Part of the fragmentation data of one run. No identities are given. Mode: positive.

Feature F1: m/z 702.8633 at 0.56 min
peak_mz:226.9514, int:1000
peak_mz:158.9641, int:263
peak_mz:362.9261, int:142
peak_mz:90.9781, int:83
peak_mz:300.8956, int:70
peak_mz:430.9117, int:59
peak_mz:436.8694, int:53
peak_mz:294.9384, int:43
peak_mz:504.8583, int:42
peak_mz:368.8836, int:39

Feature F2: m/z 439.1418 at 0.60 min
peak_mz:439.1417, int:1000
peak_mz:182.0785, int:440
peak_mz:277.0893, int:343
peak_mz:169.9853, int:174
peak_mz:170.9698, int:171
peak_mz:164.9210, int:60
peak_mz:183.0819, int:51
peak_mz:313.0507, int:48
peak_mz:278.0934, int:40
peak_mz:164.0288, int:29

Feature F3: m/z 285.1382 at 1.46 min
peak_mz:152.0571, int:1000
peak_mz:135.0305, int:232
peak_mz:110.0723, int:137
peak_mz:153.0597, int:133
peak_mz:153.0409, int:55
peak_mz:110.0372, int:38

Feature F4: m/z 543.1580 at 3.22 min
peak_mz:188.0708, int:1000
peak_mz:134.0274, int:550
peak_mz:176.0375, int:525
peak_mz:205.0966, int:173
peak_mz:146.0602, int:158
peak_mz:189.0745, int:111
peak_mz:130.0329, int:84
peak_mz:88.0230, int:59
peak_mz:158.0262, int:54
peak_mz:339.0679, int:43

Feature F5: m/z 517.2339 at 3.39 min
peak_mz:183.1128, int:1000
peak_mz:312.1556, int:894
peak_mz:340.1492, int:515
peak_mz:313.1586, int:162
peak_mz:455.2103, int:102
peak_mz:211.1085, int:96
peak_mz:184.1158, int:95
peak_mz:341.1534, int:79
peak_mz:229.1181, int:67
peak_mz:227.1016, int:59

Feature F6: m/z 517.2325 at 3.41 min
peak_mz:183.1126, int:1000
peak_mz:312.1563, int:650
peak_mz:340.1483, int:388
peak_mz:313.1570, int:145
peak_mz:184.1152, int:127
peak_mz:211.1080, int:114
peak_mz:116.0724, int:81
peak_mz:341.1565, int:74
peak_mz:228.1389, int:70
peak_mz:455.2072, int:68

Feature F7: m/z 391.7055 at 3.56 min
peak_mz:110.0721, int:1000
peak_mz:271.1024, int:551
peak_mz:86.0979, int:481
peak_mz:187.1450, int:243
peak_mz:185.1644, int:156
peak_mz:221.1045, int:106
peak_mz:253.0933, int:103
peak_mz:324.1315, int:101
peak_mz:156.0759, int:100
peak_mz:249.0986, int:94

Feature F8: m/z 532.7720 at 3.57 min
peak_mz:253.1296, int:1000
peak_mz:156.0766, int:726
peak_mz:185.1655, int:689
peak_mz:235.1192, int:431
peak_mz:86.0984, int:316
peak_mz:215.1416, int:195
peak_mz:102.0564, int:153
peak_mz:173.1286, int:134
peak_mz:186.1688, int:129
peak_mz:316.1481, int:127

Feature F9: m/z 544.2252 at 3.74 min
peak_mz:185.1651, int:1000
peak_mz:136.0755, int:899
peak_mz:86.0978, int:684
peak_mz:213.1586, int:392
peak_mz:308.1091, int:336
peak_mz:187.0899, int:285
peak_mz:233.0603, int:264
peak_mz:419.1407, int:221
peak_mz:155.1189, int:208
peak_mz:183.1123, int:200

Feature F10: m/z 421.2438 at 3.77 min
peak_mz:255.1127, int:1000
peak_mz:120.0808, int:796
peak_mz:219.1494, int:436
peak_mz:301.1177, int:413
peak_mz:283.1079, int:271
peak_mz:136.0765, int:224
peak_mz:241.0989, int:172
peak_mz:256.1154, int:163
peak_mz:273.1233, int:162
peak_mz:227.1165, int:151

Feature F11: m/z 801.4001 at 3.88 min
peak_mz:228.1339, int:1000
peak_mz:357.1773, int:940
peak_mz:217.1180, int:923
peak_mz:585.2888, int:492
peak_mz:200.1392, int:462
peak_mz:332.1441, int:312
peak_mz:358.1754, int:301
peak_mz:801.4003, int:222
peak_mz:340.1513, int:219
peak_mz:586.2859, int:204

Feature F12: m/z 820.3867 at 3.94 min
peak_mz:344.1200, int:1000
peak_mz:558.2521, int:852
peak_mz:215.1399, int:450
peak_mz:229.0940, int:414
peak_mz:187.1441, int:408
peak_mz:820.3870, int:405
peak_mz:671.3351, int:377
peak_mz:457.2041, int:321
peak_mz:559.2531, int:278
peak_mz:654.3106, int:276

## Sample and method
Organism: Kyphosus vaigiensis
Mass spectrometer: maXis
Preparation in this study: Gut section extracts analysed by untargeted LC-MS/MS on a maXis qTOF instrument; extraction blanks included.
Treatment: mixed Sargassum and Gracilaria diet
Setting: farmed
Material: gut (foregut or midgut)
Study: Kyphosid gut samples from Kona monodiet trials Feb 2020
